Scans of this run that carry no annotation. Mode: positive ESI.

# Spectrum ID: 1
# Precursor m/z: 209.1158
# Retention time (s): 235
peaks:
105.0707	165
105.9685	70
116.9889	101
125.9853	66
151.0222	63
161.9921	76
167.0190	57
173.1356	57
177.0560	57
190.0558	76
193.1178	98
201.0478	89
206.0259	70
209.1145	1000
//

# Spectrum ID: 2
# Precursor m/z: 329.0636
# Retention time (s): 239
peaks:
84.0426	89
115.0376	78
130.0556	89
135.1174	94
148.1169	78
182.0359	96
185.1272	122
216.1314	89
239.0682	91
251.0900	99
263.0216	81
327.1643	148
327.2275	141
329.0645	1000
//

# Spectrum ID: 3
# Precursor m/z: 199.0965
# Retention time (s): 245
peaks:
110.9523	90
112.0287	94
124.0728	90
125.0211	125
125.0602	161
131.0199	110
153.0921	196
171.0920	114
174.9749	94
180.0844	98
181.0584	82
183.0998	78
188.0729	122
199.0953	1000
//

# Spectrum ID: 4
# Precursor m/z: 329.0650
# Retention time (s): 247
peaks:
88.0731	187
149.0589	134
163.9737	106
166.1188	110
167.0216	122
196.1194	106
197.1123	171
198.0794	114
227.0547	114
239.0708	122
269.0473	134
292.0839	159
319.6553	163
329.0638	1000
//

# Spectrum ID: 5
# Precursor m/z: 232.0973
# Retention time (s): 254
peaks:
130.0665	235
158.0598	364
162.9727	85
170.0197	93
174.0591	93
175.0846	130
180.9693	89
185.0253	134
186.0930	109
188.0343	101
189.1232	93
204.1053	607
205.1130	142
232.1005	1000
//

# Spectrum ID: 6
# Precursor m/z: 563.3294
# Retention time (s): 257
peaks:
86.0950	328
136.0773	308
157.0620	256
337.0998	328
391.1317	251
409.1827	246
471.1654	236
552.7903	333
553.7747	236
554.2750	287
560.3242	415
560.9512	267
561.2954	380
563.3336	1000
//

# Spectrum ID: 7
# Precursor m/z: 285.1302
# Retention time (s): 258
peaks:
113.1305	867
127.0383	533
151.0995	511
164.0939	644
165.0887	756
181.0199	667
194.0999	1000
201.0100	600
223.0975	556
227.2002	556
232.0910	711
234.1081	533
255.0874	578
283.1457	556
//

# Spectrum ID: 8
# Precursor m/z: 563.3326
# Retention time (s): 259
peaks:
86.0995	238
110.0731	243
136.0741	238
145.0519	229
174.0882	281
227.1048	219
354.1797	224
377.6765	300
487.2582	224
530.3046	271
534.2210	214
541.5482	224
560.6382	233
563.3340	1000
//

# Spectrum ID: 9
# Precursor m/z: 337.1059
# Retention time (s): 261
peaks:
96.0431	93
134.0600	109
144.0922	99
173.1107	96
189.0784	189
229.0921	96
242.0256	89
266.0714	89
284.7938	132
317.1114	96
321.2226	99
325.1420	109
335.1830	255
337.1045	1000
//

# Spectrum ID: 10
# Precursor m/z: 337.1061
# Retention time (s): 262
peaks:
151.1147	89
157.1091	71
164.0237	68
212.1343	132
213.1097	89
219.0783	73
224.0951	68
239.0438	76
263.0074	89
288.1244	84
294.7469	109
327.1372	68
335.0473	76
337.1075	1000
//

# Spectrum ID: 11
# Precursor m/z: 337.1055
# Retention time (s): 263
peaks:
115.0565	77
126.0221	140
161.0784	97
162.0879	94
179.0838	77
180.1025	160
184.1416	103
190.0786	100
249.1460	83
261.0439	97
300.0953	109
335.1293	111
335.2146	80
337.1015	1000
//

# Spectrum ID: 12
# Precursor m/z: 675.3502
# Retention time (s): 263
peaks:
136.0755	75
437.1669	62
495.2971	69
553.5231	56
603.3412	58
624.0753	58
639.3374	123
640.3395	59
657.3447	248
658.3514	208
670.8181	72
672.3486	87
673.3446	128
675.3522	1000
//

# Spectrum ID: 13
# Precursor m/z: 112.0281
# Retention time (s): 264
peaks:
84.0761	143
88.0012	89
93.0182	420
102.0238	112
109.0327	161
112.0273	1000
//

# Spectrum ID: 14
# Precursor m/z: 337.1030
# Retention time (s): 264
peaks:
126.0482	63
135.0814	70
142.0520	97
165.0676	68
245.8743	66
262.0879	75
263.0041	100
265.0247	68
321.0966	93
326.2011	70
332.0231	79
335.1252	84
335.1602	140
337.1039	1000
//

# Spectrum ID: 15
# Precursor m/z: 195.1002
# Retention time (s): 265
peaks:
124.9674	65
133.0883	62
134.0569	51
135.0448	139
140.9859	48
148.0779	48
149.0786	55
189.9774	74
195.0992	1000
//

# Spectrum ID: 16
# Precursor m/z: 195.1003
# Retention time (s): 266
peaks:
133.0853	108
134.0582	117
135.0452	188
136.0517	148
136.0948	94
157.0090	206
158.9734	108
160.0779	121
161.0109	126
164.0705	117
165.1031	94
170.9786	148
183.0007	108
195.0979	1000
//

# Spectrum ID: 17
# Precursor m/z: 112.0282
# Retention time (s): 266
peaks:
93.0199	523
93.0821	43
97.0290	136
99.0197	237
107.0109	72
112.0288	1000
//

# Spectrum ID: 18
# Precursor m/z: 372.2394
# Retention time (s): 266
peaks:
97.0642	90
133.1036	126
143.0931	85
213.0692	97
226.0891	92
274.0688	120
285.0327	90
287.1432	85
348.9990	90
363.6504	82
370.1198	105
370.1547	82
370.2062	131
372.2374	1000
//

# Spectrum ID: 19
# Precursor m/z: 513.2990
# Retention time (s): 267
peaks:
120.0828	36
126.0219	36
173.1339	24
175.1065	26
195.0804	21
216.1217	24
352.2646	21
370.2723	113
388.2856	53
491.0003	22
495.2877	109
496.8959	22
500.2823	22
513.2983	1000
//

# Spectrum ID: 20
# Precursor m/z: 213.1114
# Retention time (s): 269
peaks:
98.9733	56
117.0914	104
140.0732	64
149.0126	48
149.0949	91
170.0273	61
172.0351	80
175.0430	96
180.1023	59
195.1025	179
213.1096	1000
//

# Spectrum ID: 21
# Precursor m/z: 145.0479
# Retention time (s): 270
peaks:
97.0519	477
99.0436	545
116.9860	750
119.0130	659
122.0193	432
124.0153	1000
127.0397	341
140.0323	931
//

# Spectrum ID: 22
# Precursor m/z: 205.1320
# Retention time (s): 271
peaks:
149.0074	29
158.9960	49
159.0636	32
169.0616	60
178.1221	106
178.1664	34
196.1262	39
197.1441	75
205.1296	1000
//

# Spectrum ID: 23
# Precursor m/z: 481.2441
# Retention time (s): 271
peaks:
97.0625	56
109.0652	33
181.1008	40
215.1454	45
269.1907	106
270.1946	30
287.2011	246
288.2069	64
305.1727	56
305.2120	1000
306.2144	237
311.1441	29
435.2171	30
481.2432	305
//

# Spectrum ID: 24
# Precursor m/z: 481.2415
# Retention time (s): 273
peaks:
86.0954	115
121.0680	109
178.1374	109
188.0762	151
231.1365	101
287.2020	516
305.2094	1000
306.2165	398
308.9993	120
344.1511	101
434.0655	106
462.2705	140
468.2077	101
481.2414	283
//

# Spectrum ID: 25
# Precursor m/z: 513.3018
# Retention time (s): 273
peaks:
84.0453	98
126.0208	104
176.1196	60
254.2073	66
388.2939	111
418.0074	60
423.1314	59
460.2515	140
464.6829	68
498.2437	63
498.3024	68
508.7771	74
511.2687	90
513.3022	1000
//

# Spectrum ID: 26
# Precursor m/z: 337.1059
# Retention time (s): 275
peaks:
123.0459	100
151.0105	118
160.0540	87
166.0881	283
167.0896	87
258.1064	112
260.0468	106
263.0469	100
268.1463	103
281.0080	87
299.1244	115
320.2355	103
335.1457	243
337.1050	1000
//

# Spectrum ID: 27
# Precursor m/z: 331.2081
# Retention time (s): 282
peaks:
105.0381	50
109.1006	50
131.0379	47
149.0355	64
149.0619	183
163.1163	83
186.1035	54
206.9966	47
241.0975	48
310.1000	59
315.1992	83
329.1346	93
329.1950	88
331.2093	1000
//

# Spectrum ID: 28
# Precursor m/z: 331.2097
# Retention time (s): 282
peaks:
149.0054	62
149.0587	201
159.0901	92
172.0842	58
184.0849	56
186.1028	97
209.9977	62
212.0803	59
258.0861	64
312.1633	79
316.1999	62
329.1257	211
329.1834	166
331.2118	1000
//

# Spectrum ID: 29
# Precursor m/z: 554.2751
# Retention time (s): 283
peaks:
86.0976	271
147.9995	291
171.1127	266
194.1303	222
250.0971	212
355.8033	202
357.2452	217
472.2119	227
506.1782	202
518.2271	325
534.2556	212
536.2723	305
552.2545	360
554.2701	1000
//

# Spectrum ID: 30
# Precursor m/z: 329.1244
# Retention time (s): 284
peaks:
109.1003	971
127.1129	581
149.0593	524
161.0103	295
184.0887	791
197.0894	362
214.1054	390
240.9898	295
252.8903	333
258.0922	371
271.0919	314
283.0913	438
327.1644	619
329.1274	1000
//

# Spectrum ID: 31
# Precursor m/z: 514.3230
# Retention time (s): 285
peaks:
86.0972	251
256.1654	336
284.1596	483
302.1423	275
335.2468	284
368.1879	284
383.2319	507
462.2662	1000
480.2742	635
480.8945	256
481.2997	313
498.2865	351
511.2497	299
512.2510	251
//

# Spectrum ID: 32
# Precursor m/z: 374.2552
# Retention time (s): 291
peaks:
86.0359	46
93.0704	73
103.0369	48
127.1017	63
135.1179	81
144.1005	47
149.1317	79
153.1325	90
163.0621	43
255.0697	52
274.1159	51
297.1685	83
372.1670	66
374.2533	1000
//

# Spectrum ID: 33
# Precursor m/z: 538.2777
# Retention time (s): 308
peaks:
126.0221	81
148.0050	570
393.2376	67
411.2509	351
412.2561	93
413.2653	66
480.2765	63
482.2764	73
500.2498	59
502.2629	84
518.2538	152
520.2643	97
536.2661	1000
538.2786	551
//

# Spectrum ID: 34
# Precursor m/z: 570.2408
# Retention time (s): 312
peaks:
199.9905	59
258.1430	40
518.2276	41
534.2120	127
536.2383	61
536.2668	67
552.2261	295
553.2553	67
554.2210	58
555.2749	55
563.2979	43
564.2629	52
567.7115	41
570.2430	1000
//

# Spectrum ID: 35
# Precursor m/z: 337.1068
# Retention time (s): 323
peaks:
93.0703	78
127.0379	78
133.0659	76
169.0879	78
191.1060	78
200.0808	86
256.1852	91
266.7303	86
267.1197	78
276.2077	89
296.1301	86
316.6612	86
327.7053	91
337.1049	1000
//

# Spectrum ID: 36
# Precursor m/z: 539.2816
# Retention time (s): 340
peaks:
148.0045	1000
337.2523	188
395.2603	353
413.2707	614
414.2681	142
463.2704	146
484.2508	699
485.2519	306
502.2607	619
503.2658	141
520.2675	670
521.2627	164
536.2379	219
539.2820	817
//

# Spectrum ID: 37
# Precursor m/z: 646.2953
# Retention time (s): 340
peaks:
500.2175	90
501.2141	42
502.2180	32
518.2234	82
536.2332	97
537.2408	61
553.2142	23
554.2461	1000
555.2514	308
556.2478	103
558.2410	27
572.2560	115
646.2877	54
//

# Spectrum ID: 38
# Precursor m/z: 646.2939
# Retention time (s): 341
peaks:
500.2178	129
501.2130	27
518.1813	23
518.2274	44
536.2290	97
537.2363	57
554.1392	30
554.2472	1000
555.2484	342
556.2471	111
558.1937	26
558.2438	22
572.2610	99
646.2946	32
//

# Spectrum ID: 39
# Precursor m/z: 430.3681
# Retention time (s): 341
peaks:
115.0435	25
123.1001	24
169.1078	29
188.9040	36
215.1782	34
255.2124	25
260.2178	26
329.1715	26
339.2270	29
362.2539	40
394.2769	24
412.3634	64
428.3562	26
430.3693	1000
//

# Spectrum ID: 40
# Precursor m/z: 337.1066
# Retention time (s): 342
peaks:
107.0482	87
130.0484	111
170.1075	114
183.1161	90
209.1405	102
213.1336	96
221.1354	105
223.0600	93
300.2168	105
306.1325	93
317.2051	93
333.1539	102
335.2236	130
337.1096	1000
//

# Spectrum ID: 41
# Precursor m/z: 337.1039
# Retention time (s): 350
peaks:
89.0580	148
95.0524	118
149.1308	122
161.1337	194
177.1223	114
192.0574	110
257.2230	118
276.1245	114
280.1215	118
299.2421	589
300.2424	198
312.0759	114
335.2330	209
337.1038	1000
//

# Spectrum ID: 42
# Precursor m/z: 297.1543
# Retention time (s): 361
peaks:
83.0892	200
136.0472	210
140.0581	180
161.1310	235
163.0402	140
211.0861	175
222.1482	150
231.1441	175
241.1301	145
241.1628	150
246.1446	195
286.1683	160
290.1616	210
297.1522	1000
//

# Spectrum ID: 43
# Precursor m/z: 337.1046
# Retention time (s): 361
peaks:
107.0790	59
121.1007	122
122.0678	61
143.0851	117
159.1174	71
196.0340	61
239.1405	66
261.0670	64
267.1434	68
278.0836	66
279.1992	86
287.1994	76
319.2067	61
337.1049	1000
//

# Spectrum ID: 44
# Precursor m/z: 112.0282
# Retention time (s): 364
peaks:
84.0153	179
90.9489	62
93.0210	254
97.0262	124
99.0217	217
100.0290	79
106.0287	82
107.0141	86
112.0287	1000
//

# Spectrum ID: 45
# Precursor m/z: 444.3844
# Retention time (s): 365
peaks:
183.1172	12
187.1521	15
197.1411	13
199.1569	15
222.2232	27
240.2341	13
260.2025	39
262.2163	30
266.2478	16
411.2816	16
416.3607	13
426.3856	51
428.3883	39
444.3846	1000
//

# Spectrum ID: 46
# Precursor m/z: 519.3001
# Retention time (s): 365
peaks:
123.0548	376
126.0231	152
148.0031	463
208.0647	175
215.1839	152
462.2641	180
463.2679	193
464.2829	1000
465.2869	362
480.2742	178
482.2908	366
483.2881	198
486.2651	369
504.2739	247
//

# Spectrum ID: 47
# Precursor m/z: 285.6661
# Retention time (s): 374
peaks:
95.0869	75
206.1121	115
215.1221	314
224.1265	1000
233.1311	402
242.1383	181
247.9059	81
251.1446	81
260.1501	186
262.8580	88
263.1540	297
272.1555	240
274.1613	133
275.1610	100
//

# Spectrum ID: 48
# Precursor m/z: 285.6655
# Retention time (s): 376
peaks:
196.0928	179
196.1147	117
205.7967	125
215.1224	312
224.1255	1000
233.1323	647
242.1389	179
245.1460	177
260.1460	553
263.1261	200
263.1565	197
272.1557	470
274.1609	418
283.1683	130
//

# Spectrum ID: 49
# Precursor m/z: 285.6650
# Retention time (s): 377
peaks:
99.9884	146
164.0804	146
196.0983	166
208.0661	156
224.1282	1000
227.1466	181
233.1368	352
237.1612	156
242.1320	442
253.9256	156
254.1492	161
263.1519	488
272.1664	296
274.1543	176
//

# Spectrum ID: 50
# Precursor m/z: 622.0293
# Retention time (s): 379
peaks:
167.9401	19
287.9492	20
309.9569	25
351.9627	40
393.9671	33
395.9674	23
413.9734	40
455.9836	28
464.2904	28
475.9960	18
477.9958	23
540.0011	107
558.0160	46
622.0284	1000
//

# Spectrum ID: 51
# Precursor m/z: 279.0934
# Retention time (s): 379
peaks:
109.1002	136
161.0839	151
165.0785	97
176.0908	143
199.1419	108
201.0524	211
219.0593	147
222.0626	97
233.1002	147
251.0868	104
263.1470	93
277.1810	97
277.2201	129
279.0970	1000
//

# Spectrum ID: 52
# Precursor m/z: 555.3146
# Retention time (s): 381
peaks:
175.1495	51
233.1548	71
283.2424	51
307.2427	45
325.2561	101
343.2635	1000
344.2662	290
361.2745	424
362.2791	126
379.2853	92
475.3374	136
504.3144	94
522.3273	77
538.3159	49
//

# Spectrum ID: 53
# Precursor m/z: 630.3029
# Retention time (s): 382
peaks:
131.0471	45
142.1266	45
187.1310	56
308.0851	42
431.2472	49
502.2281	201
503.2199	64
520.2426	187
538.2527	1000
539.2582	264
540.2105	51
540.2478	109
556.2615	386
630.2979	313
//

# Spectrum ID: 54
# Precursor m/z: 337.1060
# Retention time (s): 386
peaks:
119.0836	82
135.1083	88
155.0931	79
217.0808	82
219.1183	82
223.0400	91
263.0150	197
269.1301	127
281.1554	97
281.2190	106
306.1078	88
335.1837	79
335.2210	236
337.1072	1000
//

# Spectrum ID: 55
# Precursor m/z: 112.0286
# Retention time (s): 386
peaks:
90.0153	85
93.0193	388
97.0313	50
99.0129	48
100.0306	98
103.0264	95
112.0300	1000
//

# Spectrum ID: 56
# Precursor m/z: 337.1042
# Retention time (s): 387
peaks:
85.0669	173
134.1070	129
140.0706	129
145.1060	106
204.1054	110
221.1160	161
221.1520	137
227.1796	122
289.1452	110
297.2573	173
299.6934	188
319.1541	133
335.2211	216
337.1052	1000
//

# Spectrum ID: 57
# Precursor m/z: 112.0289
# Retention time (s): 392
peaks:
81.0083	53
84.0149	43
88.0153	106
90.0112	67
92.9329	53
93.0199	306
93.0623	34
98.0057	63
99.0219	140
100.0098	101
102.0250	147
106.0152	96
112.0284	1000
//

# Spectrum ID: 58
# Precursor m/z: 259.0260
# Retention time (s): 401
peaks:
74.9293	112
131.0028	159
133.1408	129
149.0142	203
166.9786	207
167.0237	216
168.9752	112
184.9896	733
203.0024	112
204.0018	121
212.1140	116
223.0480	1000
257.2740	151
259.0231	586
//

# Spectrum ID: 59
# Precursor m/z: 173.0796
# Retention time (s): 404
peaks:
84.9560	136
101.0992	97
114.0220	73
121.0328	97
130.0379	123
131.9354	104
132.0006	212
135.0320	112
149.9388	112
150.0150	486
155.0735	89
155.1052	123
167.9490	115
173.0787	1000
//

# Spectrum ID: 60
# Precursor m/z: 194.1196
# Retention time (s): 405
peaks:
107.0889	72
118.0870	77
135.0439	99
136.0516	90
151.1181	117
177.1139	99
178.0159	108
185.0277	131
194.1164	1000
//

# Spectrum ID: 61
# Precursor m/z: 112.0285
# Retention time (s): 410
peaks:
75.0094	138
82.9788	54
84.0138	152
88.0028	112
90.0150	143
93.0189	919
99.0198	290
101.0110	103
108.9909	112
112.0271	1000
//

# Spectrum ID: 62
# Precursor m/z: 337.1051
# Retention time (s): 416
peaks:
125.0212	56
149.0129	75
181.0571	69
193.0152	60
204.1914	69
239.1953	64
254.9917	56
268.1024	81
281.1557	71
283.0492	58
290.1245	64
301.2189	58
335.2200	1000
337.1068	842
//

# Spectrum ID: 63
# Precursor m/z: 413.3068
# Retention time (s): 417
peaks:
145.1026	104
173.1337	132
184.0768	101
197.1473	134
199.1454	168
211.1545	112
225.1640	118
229.1613	129
247.1709	140
255.2102	143
326.2436	101
395.2605	104
395.3029	185
413.3092	1000
//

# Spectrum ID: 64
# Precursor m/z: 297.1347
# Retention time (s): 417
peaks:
101.0619	162
123.0689	197
133.0669	1000
183.1003	162
191.1471	151
205.9253	222
210.0191	151
222.1492	151
240.1594	177
253.1346	151
261.0939	192
277.2157	162
279.2281	899
297.1380	348
//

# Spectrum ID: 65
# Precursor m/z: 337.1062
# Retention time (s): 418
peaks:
125.0779	68
149.0167	59
158.9893	80
191.1027	51
199.1457	74
201.1638	57
216.0268	74
262.9173	61
269.1367	57
310.6857	59
317.0730	61
317.1741	72
335.2218	378
337.1042	1000
//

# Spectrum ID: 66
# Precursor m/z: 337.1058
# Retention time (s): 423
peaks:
121.1042	58
131.0854	59
143.0892	76
163.0689	59
187.1187	72
196.2191	63
263.0041	94
281.1278	59
306.6736	119
319.6716	63
335.1592	86
335.2233	1000
335.3186	68
337.1053	564
//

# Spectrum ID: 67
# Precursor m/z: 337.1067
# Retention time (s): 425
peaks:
109.0625	85
131.0825	85
159.1192	99
185.1325	126
189.1661	67
195.0692	79
253.0999	75
263.0012	77
300.1607	67
301.2135	69
306.6644	87
325.1645	69
335.2215	673
337.1030	1000
//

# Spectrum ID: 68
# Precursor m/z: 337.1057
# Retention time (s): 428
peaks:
81.0713	86
110.1053	86
182.1132	83
193.0896	70
218.1272	80
230.0003	80
245.1244	89
265.9846	72
280.1271	94
291.2483	78
317.1283	72
335.1430	91
335.2215	1000
337.1064	638
//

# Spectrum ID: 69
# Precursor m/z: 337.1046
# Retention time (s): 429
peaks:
91.0564	125
165.1051	137
184.1203	137
191.0212	210
192.1007	105
242.9870	101
244.9955	129
256.9639	97
275.9819	97
285.1651	121
299.1674	121
315.6976	133
335.2212	1000
337.1047	879
//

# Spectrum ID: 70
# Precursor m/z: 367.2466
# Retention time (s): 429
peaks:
85.0296	124
131.0604	106
205.1232	99
211.1050	124
221.1351	110
236.9926	102
237.1461	131
262.9391	113
275.0436	110
304.0423	145
332.2614	145
348.1930	99
365.1360	332
367.2444	1000
//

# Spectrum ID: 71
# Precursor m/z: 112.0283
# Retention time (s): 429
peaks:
75.0433	63
84.0161	102
85.0165	80
88.0065	54
90.0158	63
93.0213	362
97.0281	121
99.0201	195
100.9867	67
101.0119	65
102.0255	63
109.0180	132
112.0279	1000
//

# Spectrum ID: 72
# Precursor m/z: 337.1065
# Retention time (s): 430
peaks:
83.0491	79
92.8674	67
154.0965	59
223.1448	101
233.9802	67
239.1831	57
263.0033	121
267.1735	69
290.0398	67
295.1331	73
302.1705	73
335.1018	59
335.2166	634
337.1047	1000
//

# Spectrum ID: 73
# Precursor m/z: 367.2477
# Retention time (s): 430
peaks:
99.1179	150
148.1149	97
175.0732	100
207.1824	100
241.1987	103
242.9913	100
247.9962	100
266.9423	106
267.9901	97
322.0646	103
355.1594	103
364.7184	119
365.1324	253
367.2497	1000
//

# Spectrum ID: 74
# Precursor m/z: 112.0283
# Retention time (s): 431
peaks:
79.0057	40
84.0175	36
86.9743	27
88.0057	51
90.0137	46
90.9467	55
93.0201	307
97.0067	39
98.0066	28
99.0201	228
102.0259	45
106.0140	43
110.0164	76
112.0283	1000
//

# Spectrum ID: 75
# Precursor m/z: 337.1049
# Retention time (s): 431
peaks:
129.0759	79
131.0025	106
133.0640	79
149.0123	85
183.9827	94
185.0273	82
201.1021	97
208.8944	82
230.0841	76
273.1308	73
280.1373	109
335.2206	1000
335.2642	100
337.1055	885
//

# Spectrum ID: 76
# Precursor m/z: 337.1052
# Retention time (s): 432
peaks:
112.0292	85
145.0987	163
160.9750	90
167.0249	125
168.9842	108
175.0913	93
239.1953	90
266.1198	105
299.1677	90
300.6728	87
335.0859	117
335.1863	184
335.2202	467
337.1079	1000
//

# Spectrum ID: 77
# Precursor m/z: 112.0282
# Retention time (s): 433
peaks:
82.9782	37
84.0194	49
86.0189	45
87.0043	63
88.0244	48
90.0160	52
90.9489	74
93.0216	260
97.0074	60
98.0038	51
99.0208	126
106.0150	49
106.0309	49
112.0285	1000
//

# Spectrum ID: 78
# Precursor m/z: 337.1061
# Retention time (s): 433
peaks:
79.0260	96
99.0276	99
117.0752	111
147.1152	99
151.0085	137
211.0727	99
236.0216	117
241.1238	99
245.0029	125
263.0085	131
321.2133	105
332.1676	105
335.2222	458
337.1049	1000
//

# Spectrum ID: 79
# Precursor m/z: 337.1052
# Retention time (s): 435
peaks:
143.0020	133
179.1045	97
227.1338	169
237.1870	104
257.1487	112
259.1764	133
266.0037	101
277.1774	151
291.1751	187
300.9833	101
325.1831	104
335.2205	579
335.3033	112
337.1070	1000
//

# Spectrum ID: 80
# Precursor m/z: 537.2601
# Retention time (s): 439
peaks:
119.0869	1000
123.0556	742
124.0591	164
135.0817	170
147.0621	71
184.0763	121
281.1432	97
387.2900	88
405.2988	67
415.1522	67
415.2092	583
416.2202	114
438.2131	66
445.2940	83
//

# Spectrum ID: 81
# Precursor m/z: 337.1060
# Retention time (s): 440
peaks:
123.1150	90
133.0680	123
165.1270	68
168.0397	82
212.9145	96
218.9949	68
247.0874	115
258.0967	76
262.8946	76
281.1359	85
281.1588	76
305.7627	71
335.2210	565
337.1060	1000
//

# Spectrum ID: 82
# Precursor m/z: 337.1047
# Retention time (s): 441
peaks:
95.0855	57
141.0535	57
143.0915	74
149.0127	67
223.1352	81
229.0816	79
229.1989	57
239.0577	64
248.2396	60
261.0815	72
290.1323	72
292.1169	64
335.2194	1000
337.1057	726
//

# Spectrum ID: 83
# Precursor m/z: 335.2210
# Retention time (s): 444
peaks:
123.1208	75
149.0614	99
149.1359	87
168.0275	81
202.8815	99
211.1472	87
221.1505	90
235.1297	133
246.1626	99
257.2218	93
281.0742	87
290.1761	196
291.1631	81
335.2223	1000
//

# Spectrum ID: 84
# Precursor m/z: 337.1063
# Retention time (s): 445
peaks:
80.9469	85
131.0036	82
169.9836	82
184.9869	82
211.1144	82
246.1245	91
257.1710	107
258.1623	123
263.1412	101
269.0213	98
278.8898	104
312.1566	82
335.2226	356
337.1033	1000
//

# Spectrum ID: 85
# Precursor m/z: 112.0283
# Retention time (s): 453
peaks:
79.0002	47
84.0160	49
86.9778	35
93.0199	376
97.0081	136
97.0277	78
98.8674	46
99.0210	265
100.8941	38
100.9391	43
101.0116	66
106.0143	82
109.0169	47
112.0288	1000
//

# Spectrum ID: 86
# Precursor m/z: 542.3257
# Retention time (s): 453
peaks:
86.0970	45
125.0005	77
146.9935	30
147.1122	52
184.0736	1000
185.0745	66
227.0019	35
280.1973	34
297.1117	32
481.2349	47
498.9856	30
540.3038	64
540.3701	75
542.3217	617
//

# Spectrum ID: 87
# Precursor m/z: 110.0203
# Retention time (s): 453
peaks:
83.0477	259
87.0039	670
96.0087	1000
97.0118	271
97.0279	212
100.0915	294
//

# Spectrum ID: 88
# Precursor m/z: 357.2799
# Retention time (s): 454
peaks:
130.9973	146
147.0939	155
147.1158	235
167.1055	324
177.1373	183
182.1290	178
195.1453	239
215.1794	193
241.1956	216
250.0242	146
267.1513	183
300.0771	155
331.2461	169
357.2780	1000
//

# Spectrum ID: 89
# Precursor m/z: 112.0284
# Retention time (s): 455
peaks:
79.0206	90
81.0081	49
82.9790	43
84.0148	105
90.9457	34
93.0202	733
97.0082	61
97.0209	44
98.0083	87
99.0216	111
102.0244	53
106.0139	49
107.0043	37
112.0289	1000
//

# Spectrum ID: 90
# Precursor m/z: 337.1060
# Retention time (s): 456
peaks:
90.0312	97
126.0231	88
192.9783	100
195.0894	97
196.0876	88
243.0404	133
276.9779	97
294.1518	109
301.1831	115
313.1644	103
317.1935	97
321.1201	133
335.2244	127
337.1053	1000
//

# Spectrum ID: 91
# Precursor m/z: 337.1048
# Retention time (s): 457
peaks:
79.0511	91
104.1048	118
112.0405	89
115.0441	89
141.0696	91
185.1263	121
240.0955	147
248.1167	86
291.1411	183
291.2144	89
292.1453	106
317.2158	94
335.2159	145
337.1057	1000
//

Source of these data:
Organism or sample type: Mus musculus
Acquired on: maXis
Sample: treatment: saline, Streptococcus; material: liver
Data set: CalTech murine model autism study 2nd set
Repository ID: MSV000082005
